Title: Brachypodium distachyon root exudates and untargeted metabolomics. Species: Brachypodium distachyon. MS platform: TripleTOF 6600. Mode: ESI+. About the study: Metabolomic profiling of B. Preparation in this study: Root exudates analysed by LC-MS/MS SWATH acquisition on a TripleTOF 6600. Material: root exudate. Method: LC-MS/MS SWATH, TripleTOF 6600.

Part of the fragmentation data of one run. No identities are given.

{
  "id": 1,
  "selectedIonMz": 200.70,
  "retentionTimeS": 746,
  "x": [146.059,118.064,188.069,144.079,143.071,115.053,117.056,132.079,130.063,142.063,170.058,159.090,91.053,127.052,100.075,135.945,116.057,157.074,198.057,197.062,101.078,120.922],
  "i": [100,83,26,25,24,21,19,16,15,14,12,9,8,4,3,3,3,2,2,2,2,2]
}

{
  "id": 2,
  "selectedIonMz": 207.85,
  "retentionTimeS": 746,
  "x": [118.065,146.060,115.053,143.071,144.078,117.057,188.068,132.079,142.063,91.054,130.064,170.058,119.067,159.089,147.061,116.056,127.052,128.050,145.082,189.071,131.068,133.082],
  "i": [100,82,30,29,28,26,18,16,15,13,11,10,8,7,7,6,4,3,2,2,2,2]
}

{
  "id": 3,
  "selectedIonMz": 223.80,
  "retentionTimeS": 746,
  "x": [130.063,103.005,158.057,132.043,146.057,146.993,114.089,175.083,157.073,128.047,120.079,131.065,105.002,104.007,142.990,104.049,79.020,148.992,130.958,159.059,147.994,87.982],
  "i": [100,85,71,64,50,42,42,34,29,28,17,14,12,12,10,9,8,8,7,7,6,6]
}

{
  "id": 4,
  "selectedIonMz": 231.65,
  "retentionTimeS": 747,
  "x": [116.069,72.080,70.064,86.095,152.942,74.929,152.036,114.088,84.042,150.948,154.939,102.926,132.939,189.980,55.053,100.074,137.920,120.079,182.070,115.092,183.111,189.062],
  "i": [100,92,77,73,58,49,44,25,19,19,18,17,17,16,16,15,14,14,12,11,9,8]
}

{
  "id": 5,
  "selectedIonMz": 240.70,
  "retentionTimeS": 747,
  "x": [163.984,146.058,148.960,196.060,128.047,84.959,130.063,148.038,165.981,150.957,120.078,164.983,218.028,118.064,149.960,162.970,168.915,132.080,85.971,114.090,144.077,147.061],
  "i": [100,82,74,34,34,26,22,18,18,17,17,16,16,15,11,11,10,9,9,9,8,8]
}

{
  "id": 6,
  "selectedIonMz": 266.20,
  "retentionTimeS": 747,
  "x": [196.060,134.940,133.946,118.923,101.949,98.096,218.029,117.020,180.981,100.074,155.117,234.007,136.952,79.020,114.090,86.095,144.099,136.059,144.079,182.061,138.073,179.961],
  "i": [100,89,66,56,55,52,51,50,44,43,40,40,38,31,31,31,30,29,28,27,26,26]
}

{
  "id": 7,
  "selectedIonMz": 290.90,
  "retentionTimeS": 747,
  "x": [120.080,188.068,166.084,146.058,84.044,231.110,118.064,144.079,121.082,186.089,218.034,277.116,203.984,189.071,103.053,132.079,147.060,196.060,232.113,102.053,205.983,159.090],
  "i": [100,40,37,33,23,23,13,8,8,7,6,6,5,5,4,3,3,3,3,3,3,3]
}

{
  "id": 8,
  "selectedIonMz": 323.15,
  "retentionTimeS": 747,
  "x": [196.062,188.068,120.079,146.058,218.033,166.084,179.962,163.984,203.984,152.943,251.979,214.072,250.047,234.009,114.089,172.035,118.063,72.080,249.979,144.078,132.079,70.065],
  "i": [100,80,54,43,27,23,20,17,17,17,16,16,16,14,14,12,12,12,12,11,10,10]
}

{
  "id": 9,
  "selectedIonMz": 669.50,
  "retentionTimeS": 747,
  "x": [196.061,188.068,277.113,234.015,205.095,218.039,413.085,400.147,295.125,391.116,146.058,429.064,166.085,231.108,490.179,120.079,213.121,197.065,189.071,331.112,278.116,198.058],
  "i": [100,56,33,30,23,17,16,16,14,13,12,11,10,10,8,8,7,7,6,6,6,6]
}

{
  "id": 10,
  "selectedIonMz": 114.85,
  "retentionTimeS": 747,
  "x": [62.990,79.054,69.070,81.990,55.054,77.038,96.080,74.981,72.936,73.974,84.958,57.934,102.968,55.934,101.996,55.018,82.991,62.018,91.053,97.064,78.013,70.957],
  "i": [100,99,74,71,60,52,48,37,32,31,29,26,25,24,23,21,21,19,15,15,15,13]
}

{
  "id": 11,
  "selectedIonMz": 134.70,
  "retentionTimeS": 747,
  "x": [58.988,62.990,82.991,50.972,74.976,72.936,81.990,117.055,130.063,75.980,78.012,85.962,86.957,84.958,100.989,61.010,73.974,55.934,103.993,57.934,64.986,101.997],
  "i": [100,81,56,35,33,22,21,19,16,14,11,11,11,10,10,9,9,9,9,9,9,8]
}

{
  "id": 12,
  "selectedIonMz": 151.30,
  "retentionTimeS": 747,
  "x": [72.937,57.934,102.928,102.985,87.906,55.934,62.989,124.005,59.929,117.915,135.030,116.907,61.010,74.936,71.929,132.937,61.926,135.925,69.069,100.913,122.918,110.030],
  "i": [100,38,25,20,17,17,13,13,13,13,10,10,9,8,7,7,6,6,6,6,5,5]
}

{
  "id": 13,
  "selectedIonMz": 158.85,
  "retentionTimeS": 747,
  "x": [130.064,79.021,63.998,117.056,115.052,132.079,61.010,77.038,157.073,144.079,103.054,142.062,124.005,131.066,143.069,116.050,55.053,58.064,56.964,140.045,116.966,69.070],
  "i": [100,99,56,40,37,35,18,17,16,15,14,14,13,11,8,8,8,8,8,8,7,7]
}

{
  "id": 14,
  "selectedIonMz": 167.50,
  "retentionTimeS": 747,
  "x": [57.934,115.053,136.059,120.078,120.923,59.929,79.020,135.946,119.914,103.053,122.918,137.941,77.038,69.069,63.997,62.989,137.063,142.062,163.950,72.937,90.903,153.893],
  "i": [100,86,67,47,43,42,36,28,26,21,17,14,13,13,12,12,10,10,9,9,9,9]
}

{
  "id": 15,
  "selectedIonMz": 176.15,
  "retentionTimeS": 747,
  "x": [101.001,156.041,130.064,128.047,152.037,134.954,79.019,72.937,173.066,132.042,77.036,168.007,158.052,120.078,103.052,124.005,101.037,102.928,69.071,57.934,136.059,91.053],
  "i": [100,79,73,55,54,33,24,20,18,17,16,16,15,12,12,11,11,11,11,10,10,10]
}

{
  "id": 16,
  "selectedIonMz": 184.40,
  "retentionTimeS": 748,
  "x": [118.064,115.053,146.059,143.071,91.054,117.057,144.079,142.064,170.058,116.059,127.053,128.048,174.003,89.038,119.067,141.054,90.046,140.049,65.038,77.039,147.060],
  "i": [100,42,41,37,25,22,17,16,8,6,5,3,2,2,1,1,1,1,1,1,1]
}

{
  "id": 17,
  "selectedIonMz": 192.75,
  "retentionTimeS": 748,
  "x": [118.064,115.053,143.071,146.059,117.057,91.054,144.078,142.064,100.075,116.057,119.067,170.058,114.090,127.052,147.062,128.051,145.082,92.057,70.064,152.035,89.038,188.068],
  "i": [100,40,36,35,23,22,19,15,9,9,9,7,6,5,3,3,2,2,2,2,2,1]
}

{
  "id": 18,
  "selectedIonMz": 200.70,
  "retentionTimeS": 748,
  "x": [146.059,118.064,188.069,144.079,143.071,115.053,117.056,130.064,132.079,142.063,170.058,159.089,91.053,127.051,157.073,197.065,116.061,198.058,135.946,101.078,100.074,57.934],
  "i": [100,85,32,30,27,26,23,17,16,14,13,11,11,5,3,3,3,3,2,2,2,2]
}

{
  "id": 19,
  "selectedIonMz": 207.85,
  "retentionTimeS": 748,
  "x": [118.065,146.060,115.053,143.071,144.078,117.058,188.068,132.079,142.064,91.054,130.064,170.058,119.067,159.090,147.061,116.057,127.053,145.081,128.050,189.072,131.068,133.083],
  "i": [100,82,29,28,28,26,20,16,15,12,12,11,8,8,7,6,4,2,2,2,2,1]
}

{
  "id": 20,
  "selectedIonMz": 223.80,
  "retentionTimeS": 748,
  "x": [130.064,103.005,158.059,132.042,114.090,146.993,146.059,128.048,175.083,157.075,120.078,105.002,142.988,205.956,131.066,104.006,79.019,128.944,130.960,159.062,147.060,148.990],
  "i": [100,72,71,60,49,46,44,34,32,31,15,11,10,10,10,9,8,7,7,7,7,6]
}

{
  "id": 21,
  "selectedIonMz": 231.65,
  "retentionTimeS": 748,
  "x": [116.069,70.065,72.080,152.943,86.097,74.929,114.091,152.037,84.043,150.947,189.981,182.067,132.937,137.918,120.080,55.055,115.093,154.939,102.928,171.053,100.074,199.047],
  "i": [100,84,75,71,61,55,51,48,41,30,23,20,19,18,17,15,13,13,13,12,12,11]
}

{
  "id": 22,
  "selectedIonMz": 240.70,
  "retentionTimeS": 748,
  "x": [163.984,146.059,148.960,196.062,128.049,130.063,84.959,218.031,148.038,165.980,118.064,150.957,120.078,149.962,164.985,174.004,162.971,85.970,157.072,168.916,174.054,114.088],
  "i": [100,96,89,44,40,30,29,25,22,21,19,16,14,12,12,11,11,11,11,11,11,10]
}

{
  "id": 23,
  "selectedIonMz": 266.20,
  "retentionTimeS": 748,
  "x": [196.061,134.939,133.947,118.924,144.078,101.949,117.020,218.029,159.090,100.074,98.095,180.982,79.019,136.954,132.080,234.009,182.063,179.962,155.115,114.090,136.935,138.074],
  "i": [100,70,56,46,45,43,42,39,38,33,33,30,29,28,28,28,28,27,25,25,24,22]
}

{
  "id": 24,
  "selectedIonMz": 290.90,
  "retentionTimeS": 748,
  "x": [120.080,188.068,166.085,146.058,231.110,84.044,118.064,121.083,186.089,144.079,218.035,277.115,189.071,203.985,232.112,196.060,103.053,205.983,167.087,102.054,132.078,147.062],
  "i": [100,37,35,30,23,22,12,8,7,6,6,6,5,4,4,4,4,3,3,3,3,3]
}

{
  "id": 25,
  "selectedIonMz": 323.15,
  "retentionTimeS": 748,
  "x": [196.062,188.068,146.058,218.032,120.079,250.048,114.090,203.985,179.961,251.980,152.943,214.072,163.984,234.007,118.064,166.084,144.078,189.072,132.078,172.035,249.980,216.051],
  "i": [100,77,52,27,25,17,15,15,15,15,15,14,13,13,13,12,11,10,10,10,10,10]
}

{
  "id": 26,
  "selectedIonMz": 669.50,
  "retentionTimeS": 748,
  "x": [196.062,188.068,277.114,234.015,205.095,400.148,413.084,218.039,391.115,295.125,146.058,166.084,429.063,231.109,490.178,120.079,197.064,213.120,189.071,285.113,331.112,152.051],
  "i": [100,52,35,28,23,17,17,16,14,14,11,10,10,10,8,8,7,6,6,6,6,6]
}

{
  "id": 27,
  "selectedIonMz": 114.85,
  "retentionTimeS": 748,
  "x": [62.990,79.054,69.070,81.990,55.054,77.038,96.080,74.982,73.975,57.935,84.958,72.937,102.969,101.996,55.934,55.018,82.992,62.018,97.065,61.011,67.053,78.013],
  "i": [100,87,71,66,64,52,45,30,28,26,25,24,23,23,19,18,17,14,13,13,12,12]
}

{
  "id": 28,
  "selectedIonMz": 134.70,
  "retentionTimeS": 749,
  "x": [58.988,62.990,82.991,74.979,50.972,72.936,81.990,117.056,130.062,85.960,77.038,101.996,75.980,78.013,84.959,61.010,73.974,57.934,102.968,116.908,62.017,104.964],
  "i": [100,91,54,40,35,22,21,20,18,13,12,11,11,11,11,10,10,10,8,8,8,8]
}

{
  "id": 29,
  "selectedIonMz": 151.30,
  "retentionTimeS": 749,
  "x": [72.936,57.934,102.929,55.933,102.987,87.906,59.928,61.010,62.989,135.029,135.926,117.913,116.906,74.934,62.018,100.912,120.923,124.004,71.928,61.927,132.937,139.940],
  "i": [100,34,21,19,18,16,16,12,12,11,10,8,8,7,7,7,7,6,6,6,6,5]
}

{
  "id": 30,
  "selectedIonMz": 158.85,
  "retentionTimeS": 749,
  "x": [130.064,79.021,63.997,117.057,115.053,132.078,157.074,77.038,61.010,142.062,124.004,103.053,131.067,56.965,140.047,144.076,116.051,62.989,128.046,55.054,62.018,156.064],
  "i": [100,89,56,37,36,27,19,17,16,15,14,12,11,8,8,7,7,6,6,6,6,6]
}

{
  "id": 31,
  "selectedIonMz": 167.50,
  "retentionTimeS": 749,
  "x": [57.934,136.059,115.051,120.080,59.930,120.923,79.021,135.946,103.053,119.916,137.062,63.997,61.010,62.989,122.919,77.037,134.042,137.941,163.952,139.998,69.070,55.055],
  "i": [100,69,65,39,37,33,29,25,24,17,13,13,13,12,12,11,10,10,10,10,10,9]
}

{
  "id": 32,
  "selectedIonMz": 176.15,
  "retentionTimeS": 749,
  "x": [101.002,156.041,130.064,128.048,134.954,152.037,79.020,132.041,168.010,118.063,101.037,173.069,72.936,70.063,101.920,77.039,146.058,101.998,69.069,158.055,102.927,55.934],
  "i": [100,79,77,65,59,56,28,23,19,17,16,14,14,14,13,13,12,12,11,11,11,10]
}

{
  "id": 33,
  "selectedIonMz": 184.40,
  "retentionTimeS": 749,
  "x": [118.064,115.053,146.059,143.072,91.054,117.057,142.064,144.079,170.058,116.058,127.052,174.006,128.048,89.038,119.065,141.056,90.046,77.038,65.038,140.046,147.060],
  "i": [100,39,39,34,23,22,16,15,7,6,5,3,2,2,2,1,1,1,1,1,1]
}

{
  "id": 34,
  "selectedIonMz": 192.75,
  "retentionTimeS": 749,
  "x": [118.064,115.053,143.071,146.059,117.058,91.054,144.078,142.064,116.057,100.075,119.067,170.058,114.090,127.052,147.062,128.050,145.082,70.065,92.056,188.067,152.036,65.039],
  "i": [100,39,36,36,23,22,18,15,10,9,9,7,6,5,5,4,2,2,2,2,1,1]
}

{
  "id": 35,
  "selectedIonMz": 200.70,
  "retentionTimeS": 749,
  "x": [146.058,118.064,188.069,144.079,143.071,115.053,117.056,132.079,130.063,142.062,170.058,91.054,159.089,100.074,127.053,135.947,197.062,116.052,157.074,128.047,198.057,120.923],
  "i": [100,82,31,27,26,24,20,17,16,15,12,10,10,4,4,3,3,3,3,2,2,2]
}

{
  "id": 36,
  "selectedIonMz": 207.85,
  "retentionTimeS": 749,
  "x": [118.065,146.060,144.078,143.071,115.053,117.058,188.068,132.079,142.064,91.054,130.064,170.058,119.067,147.062,159.090,116.056,127.052,145.082,128.049,189.071,131.067,133.082],
  "i": [100,83,29,28,28,26,21,17,15,13,11,10,8,8,8,7,4,3,3,3,2,2]
}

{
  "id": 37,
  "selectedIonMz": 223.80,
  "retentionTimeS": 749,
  "x": [130.063,158.059,103.004,132.042,114.090,146.993,146.058,128.048,157.073,175.083,120.079,131.066,105.003,142.989,79.020,130.959,104.007,174.051,218.029,136.058,96.079,174.004],
  "i": [100,66,65,58,50,47,46,30,25,24,12,11,10,9,9,8,8,8,7,7,6,6]
}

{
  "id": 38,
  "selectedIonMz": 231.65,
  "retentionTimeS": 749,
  "x": [116.068,72.080,70.064,152.943,86.095,114.091,152.036,74.930,189.984,84.044,150.946,132.938,102.928,55.054,137.920,182.066,154.939,120.078,119.070,76.927,100.075,115.093],
  "i": [100,86,80,69,61,55,46,40,32,27,26,23,19,19,17,17,17,17,16,16,15,13]
}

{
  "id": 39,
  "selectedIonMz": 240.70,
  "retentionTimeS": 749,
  "x": [163.984,146.058,148.961,196.062,128.047,218.032,84.959,130.064,165.981,148.036,164.985,149.963,118.064,150.957,85.972,120.079,144.079,168.914,132.080,174.051,114.090,162.971],
  "i": [100,94,82,40,34,28,26,26,19,19,18,15,15,14,13,12,11,10,10,9,9,9]
}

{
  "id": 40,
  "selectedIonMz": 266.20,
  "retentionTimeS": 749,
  "x": [196.062,144.078,134.939,133.947,159.089,118.923,117.020,218.032,101.949,132.079,180.982,234.008,170.059,79.021,182.063,114.089,100.075,136.952,98.094,130.063,138.074,195.946],
  "i": [100,69,56,52,51,48,42,42,41,40,32,31,27,27,26,25,25,25,23,22,21,20]
}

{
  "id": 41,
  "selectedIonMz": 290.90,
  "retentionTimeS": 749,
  "x": [120.080,188.068,166.085,146.059,84.044,231.110,118.064,121.082,144.078,186.088,277.115,218.034,203.984,189.071,103.053,232.112,102.054,196.061,205.983,167.087,132.080,159.089],
  "i": [100,38,37,30,23,23,12,8,7,7,6,5,5,4,4,4,3,3,3,3,3,3]
}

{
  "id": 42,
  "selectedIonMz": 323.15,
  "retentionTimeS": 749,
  "x": [196.062,188.069,146.058,218.031,120.079,179.962,152.943,203.986,250.047,234.006,163.985,114.091,172.035,214.072,118.063,251.979,189.070,144.078,249.980,205.982,205.091,132.078],
  "i": [100,82,47,23,17,16,16,15,14,13,13,13,12,12,11,11,10,9,9,8,8,8]
}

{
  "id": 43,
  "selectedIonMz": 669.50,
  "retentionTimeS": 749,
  "x": [196.062,188.068,277.114,234.015,205.095,413.086,400.148,218.040,391.115,295.125,146.058,166.085,429.063,231.109,490.178,120.079,213.121,197.064,331.112,278.117,189.071,152.050],
  "i": [100,52,35,30,23,18,17,16,14,13,11,11,10,10,9,8,7,6,6,6,6,6]
}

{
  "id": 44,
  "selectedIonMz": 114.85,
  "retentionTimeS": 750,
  "x": [62.990,79.054,69.070,81.990,55.054,77.038,96.080,74.981,73.974,57.934,72.937,55.934,102.968,84.959,101.997,67.054,55.018,62.018,82.992,61.011,91.054,78.013],
  "i": [100,100,84,75,67,58,54,39,38,29,29,27,27,26,25,21,20,19,18,16,15,14]
}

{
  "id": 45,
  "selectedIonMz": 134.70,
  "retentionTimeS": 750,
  "x": [58.988,62.990,82.990,74.977,50.972,72.936,117.056,81.990,130.063,75.979,85.963,84.958,78.014,73.974,77.038,61.010,86.956,101.998,104.965,57.933,55.934,102.969],
  "i": [100,91,55,41,40,23,22,21,19,16,15,14,11,11,11,10,10,9,9,9,8,8]
}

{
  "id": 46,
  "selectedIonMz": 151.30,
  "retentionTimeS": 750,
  "x": [72.936,57.934,102.928,55.933,87.904,59.929,102.986,62.989,61.010,117.915,132.940,135.027,116.906,108.021,62.016,135.926,139.939,71.927,74.934,100.989,124.004,56.965],
  "i": [100,31,27,17,16,15,15,13,11,10,9,9,9,8,8,8,7,7,7,7,6,6]
}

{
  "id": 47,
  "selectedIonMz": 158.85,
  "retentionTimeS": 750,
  "x": [130.064,79.021,63.997,115.053,117.055,132.079,103.054,157.073,77.037,124.005,61.010,131.065,142.062,62.989,56.964,102.928,69.068,116.049,116.966,62.019,96.080,140.049],
  "i": [100,95,59,38,37,32,16,15,15,14,14,12,11,8,8,8,7,7,7,7,6,6]
}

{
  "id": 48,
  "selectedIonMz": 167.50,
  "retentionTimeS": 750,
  "x": [57.934,136.058,115.052,120.924,120.078,59.930,79.020,103.053,119.916,135.945,62.989,122.918,69.069,55.055,63.999,134.043,137.060,96.080,121.911,77.037,142.063,134.939],
  "i": [100,64,62,42,41,36,32,23,23,22,16,15,14,12,12,12,12,12,11,11,11,10]
}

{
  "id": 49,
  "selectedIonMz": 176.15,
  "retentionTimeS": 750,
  "x": [101.002,156.043,130.063,128.048,152.036,134.953,79.020,101.036,132.041,168.007,118.063,146.059,173.067,56.941,102.929,136.058,77.037,55.933,101.996,72.936,101.921,70.065],
  "i": [100,78,68,53,44,34,32,21,21,20,15,13,13,13,12,12,11,11,11,10,10,10]
}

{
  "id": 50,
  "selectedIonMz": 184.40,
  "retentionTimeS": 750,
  "x": [118.064,115.053,146.059,143.072,91.054,117.057,142.064,144.079,170.058,116.059,127.053,174.003,128.048,89.038,141.054,140.049,90.047,65.038,119.068,77.038],
  "i": [100,41,39,33,25,24,17,15,7,6,5,3,3,2,1,1,1,1,1,1]
}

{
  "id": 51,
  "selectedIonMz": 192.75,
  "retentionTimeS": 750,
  "x": [118.064,115.053,146.059,143.071,117.057,91.054,144.078,142.064,100.075,116.057,119.067,170.058,114.090,127.052,147.062,128.049,145.082,70.065,92.058,89.037,188.067,152.036],
  "i": [100,39,35,34,22,21,20,15,9,9,9,7,6,5,4,3,2,2,2,2,2,1]
}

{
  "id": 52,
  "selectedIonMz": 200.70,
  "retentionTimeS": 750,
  "x": [146.059,118.064,188.070,144.079,115.053,143.071,117.057,132.079,130.063,142.064,170.058,91.054,159.090,127.053,197.066,100.074,135.947,198.058,101.077,157.073,120.923,57.934],
  "i": [100,78,24,23,23,21,19,15,13,13,10,8,8,3,3,3,2,2,2,2,2,2]
}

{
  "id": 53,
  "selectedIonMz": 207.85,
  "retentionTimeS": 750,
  "x": [118.065,146.060,115.053,144.078,143.071,117.058,188.069,132.079,142.064,91.054,130.064,170.058,119.067,159.090,147.061,116.056,127.052,145.082,189.072,128.049,131.068,133.082],
  "i": [100,87,31,28,28,26,20,16,15,13,12,11,8,8,7,6,4,3,3,2,2,2]
}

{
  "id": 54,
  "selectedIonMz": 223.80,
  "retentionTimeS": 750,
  "x": [130.064,103.005,158.058,132.042,114.090,146.994,146.057,128.048,157.073,175.083,120.079,174.055,142.991,131.065,105.001,104.005,79.021,118.063,130.959,147.995,174.004,87.983],
  "i": [100,85,68,57,48,47,41,32,29,28,14,11,11,11,10,9,8,8,7,7,7,7]
}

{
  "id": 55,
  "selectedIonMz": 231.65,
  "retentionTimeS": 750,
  "x": [116.068,86.095,72.080,70.065,152.942,74.930,114.090,152.036,189.982,84.043,182.069,132.937,150.948,120.079,102.928,55.053,115.091,137.918,154.939,130.065,76.926,184.065],
  "i": [100,86,83,83,62,60,46,45,35,31,28,25,25,24,22,22,15,14,14,13,13,12]
}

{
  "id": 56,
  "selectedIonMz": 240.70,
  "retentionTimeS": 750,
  "x": [163.984,148.961,146.059,196.060,128.046,84.959,218.033,130.064,148.038,165.982,164.985,120.079,150.959,118.064,85.971,144.079,149.963,162.972,147.059,114.088,168.915,157.076],
  "i": [100,83,83,41,30,28,27,23,18,17,16,15,14,14,12,12,10,10,9,9,9,8]
}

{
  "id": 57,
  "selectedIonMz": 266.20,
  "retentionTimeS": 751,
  "x": [144.078,196.061,134.939,159.089,133.947,118.923,132.079,101.949,218.030,170.057,70.064,117.020,130.063,180.980,136.952,234.008,79.020,182.064,136.059,138.075,179.960,136.934],
  "i": [100,94,79,69,63,55,54,51,48,44,39,38,33,32,31,30,30,30,28,25,25,24]
}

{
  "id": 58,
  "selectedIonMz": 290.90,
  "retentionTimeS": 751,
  "x": [120.080,188.068,166.084,146.059,231.110,84.044,118.064,121.082,144.078,186.089,218.035,277.115,203.984,189.071,103.052,232.113,196.062,102.054,132.079,205.984,167.087,159.089],
  "i": [100,39,35,32,22,21,12,8,7,7,6,6,5,4,4,4,4,3,3,3,3,3]
}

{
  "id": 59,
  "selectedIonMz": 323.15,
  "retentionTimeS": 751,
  "x": [196.061,188.069,146.058,218.033,179.962,234.008,250.046,214.071,152.942,163.983,120.079,251.979,114.089,203.984,172.034,118.064,249.980,170.914,216.051,100.074,189.070,136.964],
  "i": [100,66,40,23,17,15,15,15,14,14,13,13,13,13,11,9,9,9,9,9,9,8]
}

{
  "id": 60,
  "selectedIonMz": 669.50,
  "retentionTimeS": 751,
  "x": [196.062,188.068,277.114,234.016,205.095,413.085,218.040,400.148,391.116,295.125,429.064,146.058,166.085,231.108,490.178,120.079,197.065,213.120,189.072,152.050,198.057,143.116],
  "i": [100,49,34,30,22,18,17,17,14,13,11,10,10,10,9,8,7,6,6,6,5,5]
}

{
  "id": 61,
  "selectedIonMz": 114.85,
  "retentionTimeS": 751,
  "x": [62.990,79.054,69.070,81.990,55.054,77.038,96.080,74.981,57.934,73.974,72.937,55.934,102.969,101.997,84.958,55.018,82.990,62.018,85.965,78.013,91.053,97.064],
  "i": [100,98,87,84,73,54,54,38,34,29,27,26,24,24,21,21,18,17,16,15,15,14]
}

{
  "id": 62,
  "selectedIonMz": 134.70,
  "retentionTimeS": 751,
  "x": [58.988,62.989,82.990,74.977,50.972,72.936,81.990,130.062,117.055,84.958,75.980,101.996,86.956,78.012,73.974,102.967,115.053,57.934,77.036,85.963,61.009,62.017],
  "i": [100,90,51,36,30,22,21,16,15,12,12,10,10,10,9,9,9,9,9,9,8,8]
}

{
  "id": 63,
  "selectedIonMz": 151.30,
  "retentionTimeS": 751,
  "x": [72.936,57.934,102.929,62.989,55.933,59.930,87.906,102.987,61.010,74.935,135.026,116.907,117.915,71.928,62.019,100.989,61.926,135.926,132.939,120.922,122.917,84.044],
  "i": [100,36,26,23,20,20,19,17,15,12,11,10,9,8,7,7,7,7,6,6,6,6]
}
